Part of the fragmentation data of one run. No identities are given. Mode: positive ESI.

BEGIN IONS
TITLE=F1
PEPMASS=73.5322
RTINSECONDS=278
56.0502 100
57.0343 54
71.1050 14
57.0706 11
71.1016 7
57.0037 5
END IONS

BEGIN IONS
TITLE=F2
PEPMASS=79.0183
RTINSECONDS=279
79.0217 100
63.9984 69
61.0114 27
71.3159 13
62.0194 6
50.9267 6
71.3643 5
END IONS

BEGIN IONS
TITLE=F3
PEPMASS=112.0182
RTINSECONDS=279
77.0132 100
89.0023 76
56.9655 53
98.0075 52
86.0184 36
61.0402 35
68.0080 34
73.0420 7
84.0810 7
END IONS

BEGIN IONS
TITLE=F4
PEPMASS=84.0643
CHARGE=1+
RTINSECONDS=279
56.0502 100
67.0549 6
55.0549 3
57.0706 3
END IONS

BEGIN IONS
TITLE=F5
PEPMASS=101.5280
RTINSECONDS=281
56.9655 100
79.0183 52
70.0131 18
88.0235 14
END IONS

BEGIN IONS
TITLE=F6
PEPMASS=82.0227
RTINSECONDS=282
56.9655 100
67.5106 12
71.3914 5
79.0184 4
76.5158 4
54.3146 2
END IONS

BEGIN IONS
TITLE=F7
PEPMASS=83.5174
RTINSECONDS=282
56.0501 100
71.4721 35
END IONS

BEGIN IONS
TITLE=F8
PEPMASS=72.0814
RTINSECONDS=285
72.0813 100
55.0550 38
57.0580 11
55.0186 2
53.0393 1
56.0502 1
END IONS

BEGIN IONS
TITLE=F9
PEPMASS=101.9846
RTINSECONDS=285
56.9655 100
79.0184 50
88.0235 21
70.0130 13
END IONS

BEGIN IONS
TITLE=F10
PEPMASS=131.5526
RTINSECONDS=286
122.0193 100
86.0968 75
99.0035 54
97.0080 12
78.9974 5
80.9931 5
69.0704 4
104.0089 3
60.9871 3
END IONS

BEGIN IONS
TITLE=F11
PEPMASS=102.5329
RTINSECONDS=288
56.9655 100
79.0184 45
88.0235 25
70.0132 12
END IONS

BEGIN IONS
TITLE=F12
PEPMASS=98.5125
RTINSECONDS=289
56.9655 100
70.0658 3
END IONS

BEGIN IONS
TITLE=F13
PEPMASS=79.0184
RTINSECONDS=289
79.0217 100
63.9985 54
71.3090 11
76.2231 6
59.2034 5
62.6995 5
END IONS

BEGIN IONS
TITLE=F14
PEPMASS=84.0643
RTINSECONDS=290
56.0502 100
67.0546 3
55.0548 2
END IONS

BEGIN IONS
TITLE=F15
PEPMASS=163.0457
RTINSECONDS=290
140.0297 100
163.0457 61
139.9820 24
116.9663 16
80.9455 9
138.0340 7
84.9601 7
122.0192 7
105.0337 4
98.9559 3
END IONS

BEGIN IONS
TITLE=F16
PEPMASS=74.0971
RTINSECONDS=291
74.0969 100
56.0502 12
57.0342 4
57.0706 2
END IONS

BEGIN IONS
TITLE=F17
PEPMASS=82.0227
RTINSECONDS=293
56.9654 100
67.5104 16
71.3917 5
76.5156 5
79.0185 5
65.6097 2
END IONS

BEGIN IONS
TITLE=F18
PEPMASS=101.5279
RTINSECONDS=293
56.9654 100
79.0183 54
70.0131 19
88.0235 15
END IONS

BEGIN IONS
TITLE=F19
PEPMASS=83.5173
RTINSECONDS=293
56.0502 100
55.0550 25
59.8898 18
52.9491 16
END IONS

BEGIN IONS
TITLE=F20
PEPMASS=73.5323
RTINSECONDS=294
56.0501 100
57.0342 29
71.2872 11
55.0549 10
57.0704 8
57.2420 4
END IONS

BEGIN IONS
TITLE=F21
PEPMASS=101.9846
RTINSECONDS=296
56.9655 100
79.0184 55
88.0235 27
70.0131 15
END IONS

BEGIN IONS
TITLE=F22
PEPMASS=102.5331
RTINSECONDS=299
56.9655 100
79.0184 43
88.0234 20
70.0131 11
END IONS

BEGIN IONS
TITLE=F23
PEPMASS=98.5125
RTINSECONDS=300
56.9655 100
70.0656 3
END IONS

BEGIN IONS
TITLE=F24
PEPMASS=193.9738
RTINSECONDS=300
135.0440 100
58.0658 27
107.0493 20
170.9576 3
176.0704 2
END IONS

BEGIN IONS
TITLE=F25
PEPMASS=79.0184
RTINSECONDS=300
79.0217 100
63.9984 42
61.0113 24
71.3183 7
71.3149 6
67.1385 5
62.4762 5
76.5676 4
64.9418 4
END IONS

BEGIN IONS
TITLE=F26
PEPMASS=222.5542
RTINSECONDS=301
176.9805 100
199.9965 78
194.9912 13
56.9655 9
181.9858 8
158.9695 6
174.9848 5
97.9917 4
82.9954 2
122.0093 2
END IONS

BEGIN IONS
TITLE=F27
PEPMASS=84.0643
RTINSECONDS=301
56.0502 100
82.0656 3
67.0548 2
END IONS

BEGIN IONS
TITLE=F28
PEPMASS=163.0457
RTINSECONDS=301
140.0297 100
163.0457 52
139.9821 27
116.9662 12
80.9454 8
122.0194 7
84.9601 7
138.0344 6
105.0337 3
76.9284 3
98.9561 2
END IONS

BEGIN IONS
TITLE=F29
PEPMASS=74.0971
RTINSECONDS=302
74.0970 100
56.0502 11
57.0343 4
57.0705 2
70.5775 1
END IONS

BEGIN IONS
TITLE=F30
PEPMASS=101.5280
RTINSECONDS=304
56.9655 100
79.0183 52
70.0131 18
88.0235 16
END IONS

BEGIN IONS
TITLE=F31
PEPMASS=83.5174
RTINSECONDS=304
71.4993 100
56.0503 90
61.4880 25
50.2829 23
END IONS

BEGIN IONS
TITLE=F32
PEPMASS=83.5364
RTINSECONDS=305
70.4300 100
56.0501 90
51.4893 19
72.3078 16
82.0035 15
END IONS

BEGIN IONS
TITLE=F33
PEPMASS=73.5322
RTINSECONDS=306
56.0502 100
57.0342 47
55.0550 18
56.0583 14
66.6548 7
END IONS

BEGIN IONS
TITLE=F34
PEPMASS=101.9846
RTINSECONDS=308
56.9655 100
79.0184 48
88.0235 24
70.0131 12
END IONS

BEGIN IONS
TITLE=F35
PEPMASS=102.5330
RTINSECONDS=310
56.9655 100
79.0184 48
88.0235 18
70.0132 10
END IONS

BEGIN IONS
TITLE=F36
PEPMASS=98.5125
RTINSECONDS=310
56.9655 100
70.0657 3
END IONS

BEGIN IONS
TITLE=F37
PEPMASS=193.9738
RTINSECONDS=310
135.0440 100
58.0658 26
107.0493 18
91.0546 3
170.9579 3
152.9469 2
END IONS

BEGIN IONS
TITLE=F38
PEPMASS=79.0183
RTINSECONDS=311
79.0216 100
63.9984 51
71.3069 11
61.0115 9
63.1610 6
55.9122 6
67.6532 5
72.7815 5
END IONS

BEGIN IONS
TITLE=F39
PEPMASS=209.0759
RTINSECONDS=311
84.9601 100
143.9968 18
102.9705 16
125.9860 15
85.9635 14
56.9654 13
57.0706 10
145.0007 9
185.9686 9
103.0070 8
202.0378 8
188.0231 7
126.9896 5
167.0125 5
END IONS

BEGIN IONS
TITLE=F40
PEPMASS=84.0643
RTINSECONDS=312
56.0502 100
67.0548 4
END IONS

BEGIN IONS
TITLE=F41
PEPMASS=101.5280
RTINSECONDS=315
56.9654 100
79.0183 54
70.0131 18
88.0235 16
59.0610 2
END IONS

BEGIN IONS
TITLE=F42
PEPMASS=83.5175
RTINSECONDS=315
70.8963 100
56.0502 30
65.9606 20
55.0550 18
END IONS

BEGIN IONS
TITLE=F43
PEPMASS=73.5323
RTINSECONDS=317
56.0503 100
70.1382 47
57.0341 28
57.0706 7
60.9852 6
55.3119 6
END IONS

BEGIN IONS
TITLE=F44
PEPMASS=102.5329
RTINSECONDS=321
56.9655 100
79.0183 50
88.0235 20
70.0131 12
END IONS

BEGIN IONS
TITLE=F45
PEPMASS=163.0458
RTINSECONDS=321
140.0297 100
163.0457 59
139.9821 20
116.9663 11
122.0190 7
138.0341 7
80.9455 6
84.9602 5
105.0335 4
END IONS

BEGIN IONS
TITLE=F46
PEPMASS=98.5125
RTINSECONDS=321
56.9655 100
70.0657 2
END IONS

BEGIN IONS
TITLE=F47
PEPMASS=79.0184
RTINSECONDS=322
79.0217 100
63.9984 49
61.0113 13
71.3069 9
60.6977 5
70.5801 5
61.7117 5
75.5286 5
END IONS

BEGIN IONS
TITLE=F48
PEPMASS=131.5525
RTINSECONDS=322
122.0193 100
86.0968 82
99.0035 51
97.0078 12
78.9974 6
69.0705 5
104.0088 4
80.9932 4
60.9872 2
END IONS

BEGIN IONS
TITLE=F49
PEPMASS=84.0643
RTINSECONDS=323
56.0502 100
67.0549 5
55.0548 3
END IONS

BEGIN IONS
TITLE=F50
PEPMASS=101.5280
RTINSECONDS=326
56.9654 100
79.0183 52
70.0131 18
88.0235 17
59.0610 2
END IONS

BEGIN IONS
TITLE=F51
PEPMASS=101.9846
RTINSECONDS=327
56.9655 100
79.0183 56
88.0235 27
70.0132 14
END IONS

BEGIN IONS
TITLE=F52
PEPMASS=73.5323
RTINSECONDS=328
56.0502 100
57.0342 41
70.8408 29
57.0707 11
71.9657 6
61.3490 6
53.7684 6
56.0126 6
END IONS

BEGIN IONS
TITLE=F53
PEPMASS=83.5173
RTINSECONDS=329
56.0503 100
70.5330 53
70.5369 52
55.0549 28
58.8534 21
66.5259 20
67.8065 19
END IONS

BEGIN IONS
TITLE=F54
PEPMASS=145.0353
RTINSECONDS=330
122.0193 100
145.0351 16
97.0079 11
78.9975 6
121.9662 6
60.9872 4
104.0088 4
140.0297 2
84.9602 2
62.9297 2
END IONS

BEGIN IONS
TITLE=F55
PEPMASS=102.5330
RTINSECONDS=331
56.9655 100
79.0184 45
88.0235 20
70.0131 14
END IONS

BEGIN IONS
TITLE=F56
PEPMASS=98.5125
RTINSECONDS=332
56.9655 100
70.0656 3
55.0549 2
END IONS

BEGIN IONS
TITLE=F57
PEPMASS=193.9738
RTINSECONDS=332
135.0440 100
58.0658 25
107.0493 19
170.9579 4
152.9470 3
56.9655 3
176.0701 3
END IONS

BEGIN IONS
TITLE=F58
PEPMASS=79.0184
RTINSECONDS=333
79.0217 100
63.9985 55
61.0113 25
71.3184 10
55.2799 7
71.3153 6
73.9200 6
73.1300 6
END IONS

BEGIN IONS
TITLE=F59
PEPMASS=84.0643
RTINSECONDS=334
56.0502 100
67.0547 4
END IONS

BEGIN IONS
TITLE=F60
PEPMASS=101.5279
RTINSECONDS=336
56.9655 100
79.0183 51
70.0131 18
88.0235 17
59.0610 3
END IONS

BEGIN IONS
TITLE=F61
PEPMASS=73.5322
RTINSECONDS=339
56.0502 100
57.0342 49
56.0583 14
57.0706 10
55.0550 8
68.5449 7
54.9872 6
END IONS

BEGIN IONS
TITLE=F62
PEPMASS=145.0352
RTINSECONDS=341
122.0192 100
145.0350 18
97.0079 11
121.9661 9
78.9974 7
104.0087 4
62.9296 4
60.9871 4
140.0294 2
END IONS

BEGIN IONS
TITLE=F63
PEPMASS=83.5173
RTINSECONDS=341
56.0502 100
61.9621 67
74.8847 61
60.0921 59
END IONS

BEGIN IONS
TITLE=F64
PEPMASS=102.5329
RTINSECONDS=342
56.9655 100
79.0184 44
88.0236 20
70.0131 11
END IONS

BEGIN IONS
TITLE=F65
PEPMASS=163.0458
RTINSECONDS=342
140.0297 100
163.0457 61
139.9820 18
138.0343 7
116.9662 7
105.0338 7
80.9454 7
122.0192 6
84.9600 6
END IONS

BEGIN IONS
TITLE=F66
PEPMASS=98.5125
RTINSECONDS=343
56.9655 100
70.0657 4
57.0454 3
END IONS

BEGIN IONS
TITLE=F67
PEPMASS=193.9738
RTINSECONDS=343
135.0439 100
58.0658 26
107.0493 18
176.0704 2
152.9471 2
170.9576 2
END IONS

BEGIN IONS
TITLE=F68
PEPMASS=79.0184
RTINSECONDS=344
79.0217 100
63.9983 68
61.0113 22
71.3073 11
63.2633 7
50.3926 6
60.3386 6
62.0263 6
69.4641 5
END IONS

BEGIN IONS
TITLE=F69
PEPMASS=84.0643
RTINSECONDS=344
56.0502 100
END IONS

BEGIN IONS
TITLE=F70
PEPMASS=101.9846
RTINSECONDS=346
56.9655 100
79.0184 51
88.0235 25
70.0131 15
END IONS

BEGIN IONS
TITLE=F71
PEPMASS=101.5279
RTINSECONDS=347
56.9655 100
79.0183 50
70.0131 17
88.0235 16
59.0610 3
END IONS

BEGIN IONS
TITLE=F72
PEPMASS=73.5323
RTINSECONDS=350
56.0501 100
57.0341 43
56.0583 15
57.0704 12
55.6944 9
71.1936 8
60.7155 8
55.0549 7
END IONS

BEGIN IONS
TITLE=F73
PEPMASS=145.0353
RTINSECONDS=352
122.0193 100
145.0351 18
97.0079 12
121.9662 11
78.9975 6
62.9297 4
60.9871 4
104.0088 3
84.9602 2
END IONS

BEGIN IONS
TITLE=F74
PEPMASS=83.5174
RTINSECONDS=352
56.0503 100
70.5532 88
75.2420 34
57.0199 31
END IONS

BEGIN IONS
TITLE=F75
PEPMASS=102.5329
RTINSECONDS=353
56.9655 100
79.0184 31
88.0234 21
70.0131 14
END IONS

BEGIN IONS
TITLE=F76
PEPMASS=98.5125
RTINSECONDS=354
56.9655 100
70.0657 4
END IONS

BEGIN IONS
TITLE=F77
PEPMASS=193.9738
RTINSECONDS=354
135.0440 100
58.0658 30
107.0493 18
170.9577 4
152.9471 3
176.0705 2
END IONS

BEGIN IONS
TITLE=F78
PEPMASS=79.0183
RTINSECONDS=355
79.0217 100
63.9984 34
71.3096 13
61.0114 9
52.4548 6
52.4575 6
55.6774 5
END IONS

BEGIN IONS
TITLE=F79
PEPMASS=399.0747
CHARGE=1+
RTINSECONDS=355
399.0742 100
197.0119 85
105.0337 68
149.0595 62
215.0224 24
56.9654 22
371.0793 20
179.0012 18
267.0533 13
220.0278 12
84.9601 9
95.0496 4
238.0384 3
202.0163 3
END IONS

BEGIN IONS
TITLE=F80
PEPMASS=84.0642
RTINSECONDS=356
56.0502 100
END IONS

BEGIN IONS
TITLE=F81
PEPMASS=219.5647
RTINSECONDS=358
105.0337 100
197.0119 29
56.9655 14
95.0495 11
215.0223 7
179.0012 7
163.0276 6
106.0369 5
53.0393 5
END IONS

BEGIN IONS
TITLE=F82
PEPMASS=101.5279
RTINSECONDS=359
56.9655 100
79.0183 51
70.0131 17
88.0235 16
59.0610 4
END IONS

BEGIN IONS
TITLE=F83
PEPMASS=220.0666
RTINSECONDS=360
105.0337 100
56.9655 21
197.0124 20
95.0494 10
163.0275 8
106.0371 7
215.0224 7
179.0013 7
188.0254 7
53.0392 4
199.0358 3
201.0052 3
119.0018 2
84.9601 2
END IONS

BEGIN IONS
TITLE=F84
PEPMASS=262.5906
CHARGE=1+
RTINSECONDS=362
84.9601 100
228.0665 92
219.0612 36
251.0820 13
237.0714 12
102.9704 12
210.0553 8
242.0776 8
56.9654 7
125.9862 5
240.0758 5
201.0514 4
END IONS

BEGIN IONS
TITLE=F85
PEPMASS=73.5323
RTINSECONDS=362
56.0501 100
57.0342 39
57.0707 11
69.7853 6
65.0891 6
50.8297 6
64.5146 5
END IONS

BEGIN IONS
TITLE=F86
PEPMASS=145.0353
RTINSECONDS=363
122.0193 100
145.0351 22
121.9662 12
97.0079 12
62.9297 6
78.9975 6
104.0088 3
60.9871 3
84.9601 3
140.0299 3
120.0238 2
END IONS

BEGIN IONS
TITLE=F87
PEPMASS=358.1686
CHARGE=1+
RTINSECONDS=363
335.1522 100
317.1410 30
358.1678 25
326.1469 23
353.1627 22
337.6544 13
56.9655 8
346.6613 6
281.1420 6
263.1309 4
291.1245 4
338.1575 3
245.1204 3
256.0607 3
END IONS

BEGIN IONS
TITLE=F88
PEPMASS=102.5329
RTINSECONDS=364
56.9655 100
79.0184 48
88.0236 23
70.0131 14
END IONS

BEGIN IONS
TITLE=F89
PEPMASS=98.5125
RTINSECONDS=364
56.9655 100
70.0656 4
57.0454 3
END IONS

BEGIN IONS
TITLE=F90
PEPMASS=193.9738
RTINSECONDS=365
135.0440 100
58.0658 24
107.0494 18
170.9573 2
176.0695 2
END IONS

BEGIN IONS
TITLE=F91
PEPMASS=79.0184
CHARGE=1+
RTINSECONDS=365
79.0217 100
63.9984 48
61.0113 13
71.3097 13
77.4612 6
63.3663 5
END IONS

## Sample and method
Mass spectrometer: Q Exactive Plus
Study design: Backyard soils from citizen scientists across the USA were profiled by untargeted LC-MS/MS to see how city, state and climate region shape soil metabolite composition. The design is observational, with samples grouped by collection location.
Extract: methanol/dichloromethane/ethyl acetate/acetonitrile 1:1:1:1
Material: backyard soil
State: TX
Method: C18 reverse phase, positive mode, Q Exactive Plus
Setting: city: Spring
Project: Universtiy of Oklahoma USA soils 2019
Accession: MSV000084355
